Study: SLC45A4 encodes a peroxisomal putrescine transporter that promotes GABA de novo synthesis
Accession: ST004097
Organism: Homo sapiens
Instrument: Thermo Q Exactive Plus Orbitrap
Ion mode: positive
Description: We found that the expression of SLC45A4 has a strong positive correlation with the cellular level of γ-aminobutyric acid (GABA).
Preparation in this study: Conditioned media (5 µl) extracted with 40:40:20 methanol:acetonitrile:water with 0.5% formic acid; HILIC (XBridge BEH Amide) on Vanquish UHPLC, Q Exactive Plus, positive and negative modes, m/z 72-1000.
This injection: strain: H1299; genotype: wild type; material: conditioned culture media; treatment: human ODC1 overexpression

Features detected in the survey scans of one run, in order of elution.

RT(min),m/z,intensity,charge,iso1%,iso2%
3.80,672.409,5.9e4,-,-,-
3.80,619.933,5.5e4,-,-,-
3.80,139.018,4.6e4,-,-,-
3.80,241.148,4.5e4,-,-,-
3.80,589.962,2.3e5,1,24,-
3.80,586.964,2.0e5,-,-,-
3.80,616.942,1.5e5,-,-,-
3.80,553.896,7.7e4,-,-,-
3.80,183.010,7.2e4,-,-,-
3.80,541.893,7.1e4,-,-,-
3.80,575.915,6.7e4,-,-,-
3.80,496.305,6.4e4,-,-,-
3.80,476.865,6.1e4,-,-,-
3.80,621.887,5.7e4,-,-,-
3.80,636.909,5.0e4,-,-,-
3.80,554.491,5.0e4,-,-,-
3.80,611.946,5.0e4,-,-,-
3.80,328.212,4.9e4,-,-,-
3.80,305.158,4.9e4,-,-,-
3.80,658.947,4.8e4,-,-,-
3.80,568.944,4.8e4,-,-,-
3.80,510.900,4.7e4,-,-,-
3.80,493.874,4.5e4,-,-,-
3.81,573.912,2.2e5,-,-,-
3.81,668.823,1.9e5,1,33,-
3.81,631.965,6.7e4,-,-,-
3.81,635.857,4.6e4,-,-,-
3.81,201.997,9.5e4,-,-,-
3.81,304.903,6.6e4,-,-,-
3.81,529.923,6.6e4,-,-,-
3.82,176.997,2.3e5,-,-,-
3.82,309.218,5.0e4,-,-,-
3.82,228.196,4.5e4,-,-,-
3.83,141.984,1.6e5,-,-,-
3.83,158.013,5.5e4,-,-,-
3.83,242.053,5.0e4,-,-,-
3.84,180.979,7.1e4,-,-,-
3.84,111.067,4.6e4,-,-,-
3.86,200.034,1.3e5,-,-,-
3.86,218.007,4.9e4,-,-,-
3.86,146.019,5.7e4,-,-,-
3.87,222.005,2.4e5,-,-,-
3.87,202.001,2.0e5,-,-,-
3.87,241.973,7.1e4,-,-,-
3.88,210.019,5.1e4,-,-,-
3.89,199.999,7.7e4,-,-,-
3.89,460.312,4.6e4,-,-,-
3.89,184.003,4.6e4,-,-,-
3.90,312.166,5.6e4,-,-,-
3.90,369.224,5.3e4,-,-,-
3.91,184.046,6.5e4,-,-,-
3.91,223.059,4.9e4,-,-,-
3.92,239.978,1.5e5,-,-,-
3.92,203.996,7.9e4,-,-,-
3.92,270.074,5.4e4,-,-,-
3.92,226.165,4.7e4,-,-,-
3.93,240.181,7.3e4,-,-,-
3.93,594.940,5.7e4,-,-,-
3.94,577.872,2.5e5,-,-,-
3.94,495.869,2.2e5,-,-,-
3.94,512.896,2.1e5,-,-,-
3.94,556.886,1.5e5,-,-,-
3.94,533.888,1.4e5,-,-,-
3.94,616.918,1.2e5,-,-,-
3.94,345.931,7.0e4,-,-,-
3.94,302.197,6.3e4,-,-,-
3.94,184.057,5.2e4,-,-,-
3.94,218.034,5.1e4,-,-,-
3.94,153.102,4.8e4,-,-,-
3.94,635.856,4.7e4,-,-,-
3.94,618.890,4.6e4,-,-,-
3.94,595.914,2.8e5,1,56,-
3.94,567.942,2.8e5,-,-,-
3.94,256.014,2.0e5,-,-,-
3.94,668.823,1.8e5,1,28,-
3.94,242.023,1.4e5,-,-,-
3.94,159.970,1.3e5,-,-,-
3.94,631.965,7.4e4,-,-,-
3.94,304.903,6.5e4,-,-,-
3.94,930.709,6.4e4,-,-,-
3.94,488.395,6.0e4,-,-,-
3.94,575.915,5.7e4,-,-,-
3.94,482.406,5.7e4,-,-,-
3.94,658.947,5.7e4,-,-,-
3.94,666.827,5.6e4,-,-,-
3.94,476.866,5.4e4,-,-,-
3.94,799.765,5.1e4,-,-,-
3.94,73.029,4.9e4,-,-,-
3.94,510.900,4.9e4,-,-,-
3.94,286.127,4.8e4,-,-,-
3.94,95.025,4.7e4,-,-,-
3.95,529.922,5.6e4,-,-,-
3.95,119.086,4.7e4,-,-,-
3.96,181.015,1.7e5,-,-,-
3.96,305.056,5.7e4,-,-,-
3.96,115.076,4.7e4,-,-,-
3.97,574.940,1.8e5,-,-,-
3.97,599.915,1.8e5,-,-,-
3.97,656.949,6.5e4,-,-,-
3.97,568.944,5.9e4,-,-,-
